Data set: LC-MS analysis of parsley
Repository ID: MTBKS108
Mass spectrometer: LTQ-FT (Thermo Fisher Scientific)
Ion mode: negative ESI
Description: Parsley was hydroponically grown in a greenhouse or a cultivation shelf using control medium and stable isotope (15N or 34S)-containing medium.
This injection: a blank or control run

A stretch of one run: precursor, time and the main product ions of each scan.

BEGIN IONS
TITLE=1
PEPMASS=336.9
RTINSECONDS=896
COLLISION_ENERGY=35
147.0 59
190.9 563
262.8 52
290.9 22
292.9 999
END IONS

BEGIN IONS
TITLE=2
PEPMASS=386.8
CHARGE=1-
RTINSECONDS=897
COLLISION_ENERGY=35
340.9 999
368.9 162
END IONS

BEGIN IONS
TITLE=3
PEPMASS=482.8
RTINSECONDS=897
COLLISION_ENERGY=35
191.0 44
292.9 27
334.8 20
336.9 999
408.8 92
436.8 85
438.9 209
447.2 27
463.9 22
464.9 67
473.5 26
END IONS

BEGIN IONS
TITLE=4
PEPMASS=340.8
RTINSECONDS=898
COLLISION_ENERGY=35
191.1 22
251.0 41
294.8 497
296.8 999
312.8 62
322.9 385
340.9 89
END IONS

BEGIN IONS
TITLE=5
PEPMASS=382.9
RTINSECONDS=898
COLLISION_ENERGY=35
336.9 999
364.9 20
END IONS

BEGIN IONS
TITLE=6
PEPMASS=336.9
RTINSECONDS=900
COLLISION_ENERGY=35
147.0 30
190.9 585
244.8 181
262.8 112
269.1 76
275.1 110
290.3 121
291.3 241
292.9 999
299.0 66
305.1 48
319.0 214
END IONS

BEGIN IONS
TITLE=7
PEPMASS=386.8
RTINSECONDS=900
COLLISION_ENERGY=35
248.4 27
252.9 23
267.0 41
290.0 21
294.1 22
296.1 25
297.4 37
311.0 25
313.3 78
315.2 37
318.9 21
329.3 65
340.9 999
342.2 41
343.1 28
369.0 233
END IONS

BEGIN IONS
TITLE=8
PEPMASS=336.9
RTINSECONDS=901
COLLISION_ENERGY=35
183.8 25
190.9 490
217.0 22
242.9 69
247.0 114
249.1 26
252.2 123
263.2 22
269.1 87
289.8 62
290.9 603
292.8 999
319.2 133
320.1 81
321.2 54
328.1 134
END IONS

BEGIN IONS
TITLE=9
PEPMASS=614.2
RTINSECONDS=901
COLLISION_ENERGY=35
523.7 999
567.8 338
568.7 141
570.8 422
595.6 207
596.6 357
END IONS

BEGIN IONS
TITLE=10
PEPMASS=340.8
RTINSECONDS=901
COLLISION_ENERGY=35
294.9 412
296.9 999
312.9 73
322.3 37
322.9 301
340.9 23
END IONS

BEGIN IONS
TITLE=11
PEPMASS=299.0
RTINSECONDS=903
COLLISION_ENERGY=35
207.1 21
253.1 999
254.9 36
280.9 35
END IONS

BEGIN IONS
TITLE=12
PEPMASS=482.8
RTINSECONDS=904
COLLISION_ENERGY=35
227.3 69
337.0 580
390.9 128
392.9 156
394.0 159
408.9 177
415.0 146
420.6 42
436.8 700
438.1 226
438.8 86
452.0 56
459.8 84
460.6 40
464.2 412
464.9 477
466.6 165
474.1 999
482.8 238
END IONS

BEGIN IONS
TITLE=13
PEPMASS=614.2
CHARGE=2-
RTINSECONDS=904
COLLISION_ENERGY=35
541.0 125
567.9 616
577.7 670
578.8 300
595.6 999
596.3 69
599.1 65
605.8 818
633.9 94
END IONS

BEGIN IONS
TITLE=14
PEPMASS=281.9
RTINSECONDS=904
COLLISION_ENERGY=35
236.0 999
238.2 50
263.9 89
END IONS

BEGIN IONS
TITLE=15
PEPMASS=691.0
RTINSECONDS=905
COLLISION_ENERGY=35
607.9 999
640.8 510
644.9 356
659.5 856
672.9 857
END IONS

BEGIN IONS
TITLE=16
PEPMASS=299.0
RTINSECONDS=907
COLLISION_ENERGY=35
253.0 999
255.0 61
281.0 26
END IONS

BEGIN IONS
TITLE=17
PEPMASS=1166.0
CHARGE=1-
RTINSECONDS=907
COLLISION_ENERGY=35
1005.8 999
1006.5 191
END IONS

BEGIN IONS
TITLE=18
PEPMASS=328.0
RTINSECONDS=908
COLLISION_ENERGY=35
185.1 26
213.0 48
222.1 28
236.0 247
282.0 999
284.1 86
310.0 118
310.9 46
313.1 25
END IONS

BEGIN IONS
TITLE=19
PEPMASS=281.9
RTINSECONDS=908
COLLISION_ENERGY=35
235.9 999
238.1 37
263.9 95
END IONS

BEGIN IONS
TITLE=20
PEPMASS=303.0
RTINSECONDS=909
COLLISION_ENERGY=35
257.0 999
259.1 36
285.0 48
END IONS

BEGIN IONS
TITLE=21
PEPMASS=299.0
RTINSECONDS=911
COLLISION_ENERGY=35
253.1 999
255.1 31
281.2 36
END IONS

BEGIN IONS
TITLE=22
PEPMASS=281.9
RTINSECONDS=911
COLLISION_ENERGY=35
219.9 21
236.0 999
263.9 63
END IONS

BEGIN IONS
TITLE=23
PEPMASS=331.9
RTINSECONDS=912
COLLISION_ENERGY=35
236.1 20
240.1 81
285.9 999
313.9 31
END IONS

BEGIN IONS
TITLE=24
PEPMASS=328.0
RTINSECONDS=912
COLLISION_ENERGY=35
235.3 38
236.1 105
282.0 999
283.9 54
291.4 51
299.2 23
308.0 25
309.6 34
310.2 24
END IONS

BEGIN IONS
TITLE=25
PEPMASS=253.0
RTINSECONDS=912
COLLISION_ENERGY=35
207.0 999
208.9 21
234.9 30
END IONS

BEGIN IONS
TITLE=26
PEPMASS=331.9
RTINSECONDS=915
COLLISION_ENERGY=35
226.9 35
239.9 125
285.9 999
287.7 57
288.8 27
303.8 32
314.0 55
323.5 27
END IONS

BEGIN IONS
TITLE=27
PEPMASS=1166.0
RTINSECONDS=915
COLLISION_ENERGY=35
805.8 100
1006.1 999
1165.8 180
END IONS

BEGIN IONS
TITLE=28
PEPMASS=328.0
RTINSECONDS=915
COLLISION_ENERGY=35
232.0 85
234.9 24
236.0 125
237.9 24
244.1 30
281.9 999
284.1 29
285.2 22
292.1 21
END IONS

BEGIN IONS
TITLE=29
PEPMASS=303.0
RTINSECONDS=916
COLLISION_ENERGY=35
257.0 999
259.0 33
285.1 86
293.4 32
END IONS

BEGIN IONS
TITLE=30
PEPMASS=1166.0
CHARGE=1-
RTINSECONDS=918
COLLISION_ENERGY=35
624.3 62
1006.0 999
END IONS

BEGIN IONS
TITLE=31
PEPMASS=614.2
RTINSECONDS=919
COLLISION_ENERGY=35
322.4 318
524.1 415
553.1 598
568.0 467
568.9 235
569.8 308
593.9 187
599.3 724
605.2 999
END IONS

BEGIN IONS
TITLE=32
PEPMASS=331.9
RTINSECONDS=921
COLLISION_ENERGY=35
236.0 34
236.9 37
239.9 145
285.9 999
288.1 39
314.2 20
322.5 48
END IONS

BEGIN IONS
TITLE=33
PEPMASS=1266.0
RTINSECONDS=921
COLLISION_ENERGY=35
906.0 27
1106.3 999
1259.3 318
END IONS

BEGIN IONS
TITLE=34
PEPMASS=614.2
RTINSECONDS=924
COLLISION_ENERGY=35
546.8 999
555.7 659
566.2 573
568.8 150
577.7 409
586.6 124
596.2 226
597.1 926
605.5 481
614.6 429
END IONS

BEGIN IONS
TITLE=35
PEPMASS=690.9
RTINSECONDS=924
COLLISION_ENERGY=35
590.4 226
645.1 728
648.1 441
673.0 999
END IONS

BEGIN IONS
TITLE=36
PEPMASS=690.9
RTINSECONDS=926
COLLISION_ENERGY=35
467.9 365
644.4 243
645.1 235
668.7 999
683.7 143
690.7 867
END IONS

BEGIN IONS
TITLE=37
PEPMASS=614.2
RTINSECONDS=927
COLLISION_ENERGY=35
296.8 229
523.8 647
539.7 140
540.7 671
542.2 217
547.0 185
552.0 568
556.6 133
568.2 296
596.1 66
605.3 999
END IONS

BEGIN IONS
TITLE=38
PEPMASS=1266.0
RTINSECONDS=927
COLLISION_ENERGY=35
1106.4 999
END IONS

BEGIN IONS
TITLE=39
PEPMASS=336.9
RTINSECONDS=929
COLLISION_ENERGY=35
146.9 112
190.9 408
210.9 21
240.1 23
262.9 136
290.0 48
291.0 96
292.8 999
319.0 52
END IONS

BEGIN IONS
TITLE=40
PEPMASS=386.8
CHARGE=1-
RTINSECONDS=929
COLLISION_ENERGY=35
295.0 43
340.8 999
342.2 39
359.1 28
369.0 158
370.8 51
END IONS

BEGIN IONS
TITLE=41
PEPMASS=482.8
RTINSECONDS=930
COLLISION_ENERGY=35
166.9 94
190.9 42
209.2 332
336.3 34
337.1 407
380.2 268
387.0 220
394.6 156
410.2 115
436.0 508
436.9 999
454.5 278
456.9 68
459.4 608
460.3 314
465.6 202
END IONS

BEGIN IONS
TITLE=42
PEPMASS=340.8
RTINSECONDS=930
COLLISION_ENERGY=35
163.0 82
175.0 27
183.1 112
184.0 54
192.8 99
196.8 25
201.4 27
218.2 55
219.8 60
221.2 43
247.0 108
272.9 23
295.0 646
297.0 999
312.8 118
322.9 650
323.9 82
341.0 40
END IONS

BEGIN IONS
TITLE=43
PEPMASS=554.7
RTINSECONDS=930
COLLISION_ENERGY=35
277.1 369
393.3 251
436.6 417
459.9 410
509.3 252
510.3 999
536.9 348
537.9 368
545.5 502
END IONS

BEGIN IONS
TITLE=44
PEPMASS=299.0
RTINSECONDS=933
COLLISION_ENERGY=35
207.0 23
253.0 999
255.0 30
281.0 21
END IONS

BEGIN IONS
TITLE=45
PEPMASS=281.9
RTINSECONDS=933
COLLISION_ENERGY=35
236.0 999
238.1 43
244.0 31
264.0 87
END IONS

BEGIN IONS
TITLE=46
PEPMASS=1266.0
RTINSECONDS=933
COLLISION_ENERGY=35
877.9 56
1106.0 999
1225.2 172
1260.0 745
END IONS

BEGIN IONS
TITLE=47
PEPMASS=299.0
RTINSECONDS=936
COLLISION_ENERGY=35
253.1 999
254.9 69
280.9 30
END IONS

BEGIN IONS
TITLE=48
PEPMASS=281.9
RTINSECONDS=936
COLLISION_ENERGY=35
235.9 999
238.0 62
246.0 35
263.9 56
END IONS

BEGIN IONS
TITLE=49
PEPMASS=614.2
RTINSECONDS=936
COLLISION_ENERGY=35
540.9 467
550.8 149
568.9 999
585.7 61
591.6 215
596.0 372
598.6 515
END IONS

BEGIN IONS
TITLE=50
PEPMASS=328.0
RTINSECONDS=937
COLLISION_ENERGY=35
184.9 64
226.1 36
236.1 288
238.0 27
239.1 38
255.8 33
282.0 999
283.8 256
300.0 119
308.3 57
310.2 81
314.2 58
END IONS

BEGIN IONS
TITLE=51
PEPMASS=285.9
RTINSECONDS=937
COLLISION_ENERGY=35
143.2 21
213.8 35
233.1 26
239.1 33
239.9 999
241.7 67
243.1 21
266.9 20
267.8 35
END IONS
